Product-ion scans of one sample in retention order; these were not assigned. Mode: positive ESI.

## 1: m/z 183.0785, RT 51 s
97.9766   39, 98.9619   39, 107.0178   27, 109.0654   32, 113.9666   26, 114.9745   24, 124.0552   22, 137.0216   45, 137.0589   36, 139.1166   37, 139.9628   18, 140.9746   25, 141.9606   100, 142.1465   7, 142.1892   36, 142.8972   5, 142.9591   22, 143.9696   37, 144.0007   21, 144.0723   22, 147.0179   44, 149.1051   20, 149.9738   26, 159.9698   39, 162.9718   25, 165.0564   23, 169.0583   31, 169.9392   20, 176.0160   37, 180.9473   24, 181.0818   54, 181.1374   24

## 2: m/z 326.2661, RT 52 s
95.0891   17, 112.8402   16, 117.0923   17, 160.9484   17, 168.1824   21, 196.0359   18, 198.0078   11, 202.8590   14, 212.9523   22, 226.0676   19, 229.0032   15, 244.2296   16, 244.9329   19, 255.2830   17, 267.2698   40, 268.2699   19, 269.2780   27, 285.1263   16, 285.2785   100, 286.2834   44, 287.2842   17, 290.8231   11, 301.9186   13, 312.9578   17

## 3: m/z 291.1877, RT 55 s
140.1018   23, 142.1204   15, 160.1335   100, 160.1945   7, 161.1373   28, 170.9784   27, 171.0252   17, 179.0678   14, 185.7867   9, 202.0747   32, 202.8930   24, 209.9949   26, 211.7894   8, 223.9006   11, 251.9334   17, 254.1809   8, 260.9608   16, 271.1818   22, 271.9294   26, 273.2148   37, 274.0106   19, 274.2098   27, 289.1321   23

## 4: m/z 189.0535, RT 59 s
91.0561   19, 100.9674   18, 116.0611   25, 118.0741   19, 131.9291   21, 131.9621   26, 142.0683   25, 142.9781   32, 143.0756   26, 144.0854   58, 144.9910   28, 145.0941   26, 145.9366   19, 146.0607   100, 147.0638   31, 148.9691   17, 149.9678   20, 149.9836   25, 152.0131   27, 153.0896   19, 167.9761   46, 170.9759   21

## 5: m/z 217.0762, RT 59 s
127.9664   86, 157.0867   73, 183.0898   82, 192.9970   39, 201.1508   100

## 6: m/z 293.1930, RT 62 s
112.1186   18, 119.0535   16, 134.9565   12, 136.9426   10, 140.1066   9, 142.1253   10, 142.1656   17, 159.9680   19, 160.1344   100, 161.1419   16, 161.9321   12, 205.1614   10, 248.9891   14, 273.2164   21, 274.0668   5, 276.2289   9, 277.2120   11

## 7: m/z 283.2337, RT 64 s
95.0872   43, 107.0900   61, 121.1054   100, 163.1563   59, 164.9902   50, 170.0691   96, 201.1820   75, 212.0069   57, 215.1360   64, 221.1077   79, 243.2357   68, 245.0827   25, 247.2495   84

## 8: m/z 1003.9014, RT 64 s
135.0028   30, 237.1480   38, 243.1240   21, 297.8698   5, 340.1891   32, 358.0308   16, 385.0410   26, 692.7761   25, 738.8336   24, 738.8985   9, 778.0529   36, 818.9412   14, 851.9142   21, 853.6866   27, 864.8688   9, 864.9157   16, 943.9962   100, 944.1852   11, 944.2585   10, 944.9912   54, 945.1026   16, 946.0082   10, 947.3246   40, 947.4838   26, 992.0618   5

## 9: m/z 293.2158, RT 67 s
91.1170   4, 112.1144   14, 119.0493   16, 139.0417   14, 140.1100   15, 142.1241   15, 144.1036   18, 154.0713   13, 160.1355   100, 160.1570   5, 161.1358   12, 172.0237   6, 209.0878   16, 221.2795   13, 223.0413   12, 235.0567   17, 235.0902   8, 247.1088   13, 252.1012   11, 273.2077   14, 274.2186   9, 275.2311   14, 291.1596   14

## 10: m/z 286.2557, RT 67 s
103.0819   69, 114.0442   85, 163.0407   100, 182.0145   98, 189.0643   64, 191.1385   75, 201.1878   93, 209.1886   69, 227.0654   92, 243.2327   53, 252.1423   31, 261.3246   81

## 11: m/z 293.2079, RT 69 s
96.8573   25, 114.0952   21, 114.1101   9, 126.1162   27, 139.0394   18, 140.1090   16, 158.1161   28, 160.1336   100, 161.1393   47, 166.0937   22, 187.9932   26, 189.0150   19, 192.1384   16, 203.9320   22, 205.1045   23, 213.1646   6, 221.2824   8, 235.0505   8, 263.0355   15, 273.2145   24, 277.1161   23, 291.2444   16

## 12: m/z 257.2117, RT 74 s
109.1071   50, 117.0903   38, 125.1014   100, 128.9883   91, 133.1044   57, 137.1290   49, 145.9896   56, 163.1474   44, 173.1556   48, 177.9089   40, 181.0493   40, 183.1519   6, 187.9850   50, 190.9651   65, 192.9004   19, 193.0082   49, 194.1960   37, 197.9661   43, 213.9177   32, 214.9639   33, 218.9766   50, 233.9413   14, 235.0322   32, 239.1472   50, 255.2292   43

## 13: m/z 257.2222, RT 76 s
100.9935   52, 149.1320   60, 170.9787   52, 173.1582   75, 190.9872   83, 195.1067   67, 197.0628   63, 198.0670   100, 203.0237   69, 209.0648   65, 221.1937   83, 223.9486   73, 235.0323   79, 237.0347   90

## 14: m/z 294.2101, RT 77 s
102.1004   24, 125.0482   21, 132.0826   14, 135.0423   13, 148.0455   19, 160.1349   100, 161.1369   20, 165.0466   20, 167.0698   20, 181.0870   13, 184.1039   16, 203.0069   29, 219.0593   17, 227.9810   19, 235.1301   15, 247.0558   12, 250.0739   23, 257.2459   16, 265.0179   15

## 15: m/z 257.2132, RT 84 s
96.1031   71, 110.9924   42, 131.1081   68, 161.9681   77, 171.1119   100, 177.9519   64, 190.0566   64, 197.0774   62, 208.0596   61, 237.2193   62

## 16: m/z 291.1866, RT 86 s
116.1129   33, 123.0404   8, 140.1117   18, 142.1209   28, 146.1126   32, 153.0630   26, 156.9850   17, 160.1338   100, 161.1359   28, 177.0477   30, 179.0764   31, 185.9990   22, 273.2146   84, 274.2174   22, 276.9179   13, 286.9548   28, 289.2110   23, 291.1873   23

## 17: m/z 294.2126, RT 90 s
104.0035   10, 133.1002   13, 142.1211   23, 159.9837   8, 160.1355   100, 161.1356   11, 193.1167   3, 224.9749   12, 233.0360   15, 236.9221   16, 238.8926   9, 249.0089   15, 262.9267   13, 263.8956   15, 269.0474   11, 271.7503   13

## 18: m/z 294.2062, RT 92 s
102.0966   37, 120.0853   24, 123.0825   22, 126.8573   20, 130.0508   25, 134.9986   25, 142.1305   14, 160.1352   100, 161.1367   38, 164.9242   17, 165.0137   17, 205.0965   19, 206.9531   22, 212.8922   15, 220.9635   22, 228.7633   8, 236.2517   9, 240.8434   20, 247.1063   16, 249.2851   23, 252.9620   21, 260.2456   18, 268.8907   17, 269.8672   3, 289.6953   19, 291.8671   23

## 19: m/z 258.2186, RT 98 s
111.1183   87, 115.0754   31, 148.9284   66, 157.9365   66, 159.9611   72, 180.0739   72, 183.9883   56, 195.1824   100, 195.2491   43, 201.1263   89, 211.0410   28, 219.2159   66, 223.0479   90, 234.0090   70, 239.1480   16, 256.1210   85, 256.2612   57

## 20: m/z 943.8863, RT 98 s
126.0250   79, 197.9359   11, 331.1560   75, 351.7007   53, 515.3242   63, 630.9066   49, 657.7066   26, 658.7430   70, 659.3458   56, 675.2605   11, 686.4710   75, 690.8471   49, 767.9089   40, 776.3802   60, 778.5830   67, 813.3727   58, 817.4925   77, 826.0435   74, 831.6695   61, 857.5197   39, 860.0272   79, 880.2490   44, 894.0234   54, 897.7997   100, 922.0259   81, 926.7330   19

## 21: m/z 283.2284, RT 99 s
150.9728   78, 190.0100   98, 213.1828   75, 222.0060   84, 223.0955   84, 242.9604   73, 249.7756   96, 253.2090   78, 264.0443   75, 265.1675   57, 265.2096   49, 265.2558   100, 274.9943   73, 281.0663   94, 281.1164   75

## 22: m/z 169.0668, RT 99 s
105.9853   35, 108.9454   48, 110.9799   33, 125.0996   36, 126.9268   30, 127.0748   30, 144.9605   32, 146.8136   35, 149.9672   100, 151.0706   34, 151.1049   48, 164.9294   19

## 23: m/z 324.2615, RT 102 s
172.9285   34, 210.8995   37, 225.1124   36, 229.0164   38, 236.9069   21, 239.2466   36, 241.7710   35, 256.0479   33, 264.2353   38, 267.2663   91, 268.2778   28, 284.1575   58, 285.2834   100, 285.8877   21, 286.2781   29, 286.9047   17, 286.9418   10, 303.2494   24, 303.2841   22

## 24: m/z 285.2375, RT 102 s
103.0792   40, 107.0822   53, 109.1034   41, 112.0432   68, 123.1201   47, 132.0395   52, 135.1146   45, 145.8700   46, 145.9878   54, 149.9989   58, 167.1474   55, 173.1589   46, 176.9633   54, 177.1646   44, 184.1828   67, 187.1719   61, 200.9627   31, 207.1652   44, 210.0854   48, 211.9498   60, 223.1076   47, 223.2086   33, 225.1157   47, 229.1490   45, 231.7802   52, 239.1481   51, 245.1149   45, 247.0909   54, 247.2442   44, 248.2449   47, 251.0132   39, 260.9879   41, 265.2528   100, 266.2582   47, 283.1588   46, 283.2526   46

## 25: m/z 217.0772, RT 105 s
81.0756   10, 113.0248   74, 113.0607   42, 113.0819   13, 144.0832   100, 146.0768   34, 160.1349   60, 173.0175   64, 193.0035   56, 200.9092   42, 207.1251   77

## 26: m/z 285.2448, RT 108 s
88.0231   78, 95.0894   100, 103.0760   63, 107.0840   62, 117.0905   71, 123.1177   75, 131.1103   60, 132.1422   74, 134.0891   65, 135.1171   78, 139.1101   63, 145.1233   72, 149.1323   68, 151.0118   77, 159.1365   69, 167.0854   60, 177.1139   71, 187.1500   94, 189.9906   85, 191.1636   71, 194.0163   85, 197.0464   72, 211.1217   71, 212.9850   72, 223.1071   72, 225.0224   75, 225.1116   63, 229.1275   78, 237.0536   63, 239.1385   75, 243.2301   62, 247.2782   69, 250.1875   66, 267.1931   74, 268.2610   77, 283.1449   63

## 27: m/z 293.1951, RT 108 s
76.9441   10, 95.1302   16, 100.0799   14, 118.0226   16, 120.0852   15, 123.0503   16, 133.0266   19, 139.0420   17, 140.0969   22, 142.1249   37, 158.1189   11, 160.1094   12, 160.1370   100, 161.0626   14, 161.1333   15, 166.0853   10, 167.0906   15, 198.2438   25, 209.1257   19, 210.9801   15, 216.2178   12, 224.9985   13, 231.1107   13, 233.2393   16, 233.8384   11, 234.0027   15, 247.0123   12, 248.0517   11, 248.1677   12, 249.0494   12, 273.0900   16, 273.2153   15, 274.2191   14, 278.1014   9, 291.0870   16, 291.2206   13

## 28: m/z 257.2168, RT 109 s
113.0225   81, 113.9637   72, 183.0957   87, 230.9777   100, 239.9454   39, 255.1980   67, 255.2680   48

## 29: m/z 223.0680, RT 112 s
78.9716   100, 147.0789   85, 151.1514   54, 161.0881   73, 182.9883   81, 183.9694   79, 184.0153   94, 198.1348   87, 207.0648   71, 207.0906   52, 216.0426   42, 221.1174   27

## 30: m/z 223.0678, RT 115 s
121.0993   76, 131.0079   100, 138.0561   39, 141.9635   69, 142.9788   83, 144.9940   80, 153.0435   78, 159.9762   67, 160.9618   80, 170.1112   93, 175.0413   98, 177.1035   46, 182.9721   87, 186.9176   70, 194.9434   56, 201.9794   43, 202.0530   94, 205.0396   65, 206.9188   61, 207.2109   87, 221.0227   70, 221.1144   65

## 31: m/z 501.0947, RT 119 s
93.0552   79, 131.0055   43, 159.8804   34, 174.0106   79, 185.0801   57, 227.1977   43, 249.1247   59, 255.2584   66, 267.1183   63, 284.1335   79, 291.0820   43, 335.0599   100, 349.7772   46, 369.1184   62, 369.8375   37, 383.2570   87, 394.9843   41, 398.6550   26, 401.2657   71, 408.1713   43, 413.1920   54, 425.8718   57, 429.6583   26, 430.2524   60, 439.0809   40, 439.2394   47, 445.1396   59, 448.3530   46, 459.1449   68, 482.9795   71, 495.7807   71, 497.1464   46, 498.7983   40

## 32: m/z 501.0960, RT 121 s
107.0532   60, 127.0455   31, 151.9375   49, 184.0933   32, 207.9245   40, 209.8515   33, 247.2469   7, 266.0136   49, 341.2367   100, 351.7973   58, 367.7816   37, 383.2439   35, 392.0553   26, 392.4337   17, 412.0077   58, 431.2850   24, 441.3063   55, 443.5372   40, 450.2385   36, 465.0696   37

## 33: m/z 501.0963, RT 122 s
111.0448   80, 185.0856   80, 185.2264   73, 190.1141   55, 209.0250   70, 235.0969   59, 248.8328   66, 257.1473   80, 272.1077   66, 276.9611   64, 281.1395   64, 299.1473   64, 309.0287   68, 339.2510   84, 346.0804   98, 383.0999   50, 383.2596   80, 403.0257   61, 406.9181   29, 408.0951   54, 411.1439   100, 413.2610   68, 415.8337   84, 433.0888   61, 434.7220   73, 439.0603   73, 440.8927   55, 443.1728   68, 484.1218   29, 486.3574   89, 490.1741   25, 494.3464   25, 498.1276   70, 498.6563   64

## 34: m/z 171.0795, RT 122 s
132.0088   57, 136.9849   78, 148.9745   73, 151.9646   57, 154.9670   100, 169.0470   78

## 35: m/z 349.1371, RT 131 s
87.9765   11, 110.0782   13, 115.8708   2, 125.0613   11, 133.1002   16, 149.9939   15, 153.0553   21, 154.0636   15, 160.9213   11, 170.0567   13, 171.0650   14, 181.1543   17, 185.0818   100, 185.1994   6, 186.0810   22, 186.8876   4, 186.9529   6, 218.1740   19, 228.1107   17, 230.8931   15, 259.0574   17, 270.1615   15, 280.0429   11, 282.1147   14, 288.1394   10, 293.2080   15, 343.9589   11, 346.3212   12, 347.2588   11

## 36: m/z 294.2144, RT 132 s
102.9246   18, 136.0781   23, 142.1281   19, 160.1095   19, 160.1351   100, 172.9414   29, 183.0151   23, 215.7530   24, 235.0634   9, 244.8997   19, 252.9810   15, 255.1569   18, 274.2028   17, 274.2390   20, 275.1526   14, 278.0850   13, 292.2105   20

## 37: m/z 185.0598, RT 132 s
99.9745   48, 110.0301   34, 111.9567   42, 113.9659   45, 114.9729   41, 125.0644   65, 126.9739   23, 127.0927   27, 130.9714   48, 138.9506   42, 139.0470   53, 140.0458   100, 141.9621   51, 143.9941   42, 144.9939   34, 145.9395   42, 145.9588   38, 147.0885   38, 149.0619   48, 151.0803   41, 153.0606   68, 154.0663   39, 155.0662   39, 159.9704   41, 163.9418   33, 166.1146   26, 167.9096   24, 168.0695   46, 168.9788   41, 169.0901   44, 183.0635   50, 183.1055   55

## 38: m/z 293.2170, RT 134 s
107.0511   23, 111.1224   21, 117.9988   16, 130.0893   14, 139.9045   20, 140.1117   16, 150.0304   28, 160.1351   100, 160.9390   10, 161.0071   23, 161.1410   25, 163.1427   12, 185.0802   13, 185.2318   6, 193.9914   17, 206.0323   5, 213.9387   19, 217.1553   19, 229.0372   24, 233.0844   20, 258.1471   16, 273.2175   15, 274.2291   18, 276.1007   16, 287.0763   15, 291.0923   11, 291.1467   11, 291.2231   11

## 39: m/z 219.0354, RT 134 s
139.0702   31, 140.9114   37, 144.0705   22, 158.0565   25, 183.0985   31, 189.0811   37, 203.0923   33, 211.0785   5, 217.1008   100, 217.1641   37

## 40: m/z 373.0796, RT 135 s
183.0338   72, 204.0206   100, 227.1228   68, 243.0998   87, 255.1281   62, 265.0992   85, 265.2612   66, 269.0015   89, 288.9810   94, 293.1023   83, 328.8783   55, 329.3259   38, 333.1468   45, 337.2052   34, 357.2076   83, 358.2200   64

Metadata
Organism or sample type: Homo sapiens
MS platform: maXis
Material: skin swab
Extract: ethanol-water (1:1)
Method: electrospray ionization (positive), C18 reverse phase, maXis Impact
Clinical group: healthy
Project: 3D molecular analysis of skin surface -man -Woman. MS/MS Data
